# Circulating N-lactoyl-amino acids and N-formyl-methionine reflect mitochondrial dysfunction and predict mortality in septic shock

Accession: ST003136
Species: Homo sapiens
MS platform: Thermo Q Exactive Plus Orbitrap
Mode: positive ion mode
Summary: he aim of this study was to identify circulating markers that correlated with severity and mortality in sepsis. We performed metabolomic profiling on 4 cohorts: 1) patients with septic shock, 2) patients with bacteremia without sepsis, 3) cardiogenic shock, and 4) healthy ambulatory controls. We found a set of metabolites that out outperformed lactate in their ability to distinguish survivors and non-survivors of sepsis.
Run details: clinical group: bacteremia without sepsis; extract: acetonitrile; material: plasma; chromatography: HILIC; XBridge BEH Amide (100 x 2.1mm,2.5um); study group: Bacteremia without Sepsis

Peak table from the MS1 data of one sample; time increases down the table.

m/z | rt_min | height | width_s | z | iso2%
285.049 | 5.03 | 4.1e5 | 3 | - | -
197.090 | 5.03 | 3.8e5 | 5 | - | -
188.176 | 5.03 | 3.3e5 | 39 | - | -
490.070 | 5.03 | 3.0e5 | 3 | - | -
430.161 | 5.03 | 2.7e5 | 9 | - | -
374.035 | 5.03 | 2.3e5 | 9 | - | -
359.135 | 5.03 | 2.2e5 | 9 | - | -
157.108 | 5.03 | 1.6e5 | 7 | - | -
419.103 | 5.03 | 1.5e5 | 6 | - | -
289.071 | 5.03 | 7.7e4 | 13 | - | -
572.235 | 5.03 | 7.1e4 | 10 | - | -
195.074 | 5.04 | 6.4e5 | 6 | - | -
208.094 | 5.04 | 5.3e5 | 5 | - | -
359.124 | 5.04 | 4.6e5 | 7 | - | -
408.073 | 5.04 | 4.1e5 | 6 | - | -
503.114 | 5.04 | 3.8e5 | 8 | - | -
443.166 | 5.04 | 3.3e5 | 6 | - | -
131.082 | 5.04 | 1.6e5 | 6 | - | -
388.132 | 5.04 | 1.5e5 | 15 | - | -
501.198 | 5.04 | 1.4e5 | 14 | - | -
204.030 | 5.04 | 1.3e5 | 9 | - | -
116.756 | 5.04 | 1.3e5 | 9 | - | -
267.132 | 5.04 | 8.0e4 | 8 | - | -
225.047 | 5.06 | 1.1e6 | 16 | - | -
157.097 | 5.06 | 4.2e5 | 13 | - | -
98.060 | 5.06 | 3.2e5 | 10 | - | -
328.119 | 5.06 | 3.1e5 | 5 | - | -
292.150 | 5.06 | 2.5e5 | 3 | - | -
160.108 | 5.06 | 2.5e5 | 7 | - | -
145.108 | 5.06 | 2.3e5 | 10 | - | -
189.087 | 5.06 | 2.1e5 | 7 | - | -
71.073 | 5.06 | 1.7e5 | 7 | - | -
219.048 | 5.06 | 1.6e5 | 7 | - | -
394.152 | 5.06 | 1.1e5 | 7 | - | -
201.044 | 5.06 | 8.9e4 | 16 | - | -
481.132 | 5.08 | 1.0e6 | 17 | - | -
648.335 | 5.08 | 1.0e6 | 6 | 1 | -
397.122 | 5.08 | 8.5e5 | 16 | - | -
174.124 | 5.08 | 7.8e5 | 7 | - | -
145.097 | 5.08 | 5.3e5 | 16 | - | -
221.063 | 5.08 | 5.1e5 | 16 | - | -
643.379 | 5.08 | 5.1e5 | 6 | - | -
395.156 | 5.08 | 5.1e5 | 14 | - | -
108.048 | 5.08 | 4.5e5 | 5 | - | -
182.048 | 5.08 | 4.1e5 | 9 | - | -
528.133 | 5.08 | 3.2e5 | 5 | - | -
249.096 | 5.08 | 3.2e5 | 13 | - | -
276.144 | 5.08 | 3.1e5 | 7 | - | -
306.137 | 5.08 | 3.0e5 | 8 | - | -
300.175 | 5.08 | 2.9e5 | 9 | - | -
403.142 | 5.08 | 2.7e5 | 15 | - | -
396.126 | 5.08 | 2.7e5 | 16 | - | -
177.087 | 5.08 | 2.4e5 | 9 | - | -
221.025 | 5.08 | 2.0e5 | 9 | - | -
71.062 | 5.08 | 1.6e5 | 7 | - | -
227.045 | 5.08 | 1.4e5 | 12 | - | -
324.960 | 5.08 | 1.3e5 | 7 | - | -
288.087 | 5.08 | 1.0e5 | 23 | - | -
86.096 | 5.10 | 1.2e6 | 8 | - | -
174.087 | 5.10 | 7.7e5 | 17 | - | -
169.058 | 5.10 | 5.7e5 | 6 | - | -
166.107 | 5.10 | 3.8e5 | 6 | - | -
227.083 | 5.10 | 3.2e5 | 8 | - | -
139.050 | 5.10 | 2.8e5 | 5 | - | -
390.105 | 5.10 | 2.5e5 | 15 | - | -
116.050 | 5.10 | 2.4e5 | 12 | - | -
230.113 | 5.10 | 1.5e5 | 6 | - | -
216.000 | 5.10 | 1.3e5 | 6 | - | -
98.035 | 5.10 | 1.2e5 | 8 | - | -
100.039 | 5.10 | 6.7e4 | 20 | - | -
86.060 | 5.12 | 5.9e5 | 6 | - | -
509.163 | 5.12 | 4.7e5 | 5 | - | -
261.088 | 5.12 | 3.5e5 | 13 | - | -
243.095 | 5.12 | 3.2e5 | 3 | - | -
504.207 | 5.12 | 1.9e5 | 5 | - | -
203.152 | 5.12 | 1.4e5 | 12 | - | -
113.071 | 5.12 | 9.7e4 | 7 | - | -
241.129 | 5.12 | 7.6e4 | 9 | - | -
259.086 | 5.14 | 8.2e5 | 8 | - | -
391.101 | 5.14 | 8.1e5 | 16 | - | -
333.177 | 5.14 | 7.5e5 | 6 | - | -
118.122 | 5.14 | 6.5e5 | 10 | - | -
204.087 | 5.14 | 6.4e5 | 6 | - | -
147.076 | 5.14 | 5.8e5 | 15 | - | -
147.047 | 5.14 | 5.3e5 | 6 | - | -
150.077 | 5.14 | 5.1e5 | 6 | - | -
316.107 | 5.14 | 5.0e5 | 6 | - | -
165.055 | 5.14 | 5.0e5 | 12 | - | -
96.044 | 5.14 | 4.5e5 | 6 | - | -
159.077 | 5.14 | 3.9e5 | 5 | - | -
111.055 | 5.14 | 3.8e5 | 16 | - | -
221.113 | 5.14 | 3.2e5 | 5 | - | -
319.107 | 5.14 | 3.2e5 | 5 | - | -
220.069 | 5.14 | 3.1e5 | 5 | - | -
110.071 | 5.14 | 3.0e5 | 6 | - | -
239.106 | 5.14 | 2.9e5 | 9 | - | -
331.128 | 5.14 | 2.4e5 | 7 | - | -
126.055 | 5.14 | 1.9e5 | 9 | - | -
541.083 | 5.14 | 1.8e5 | 12 | - | -
283.116 | 5.14 | 1.7e5 | 6 | - | -
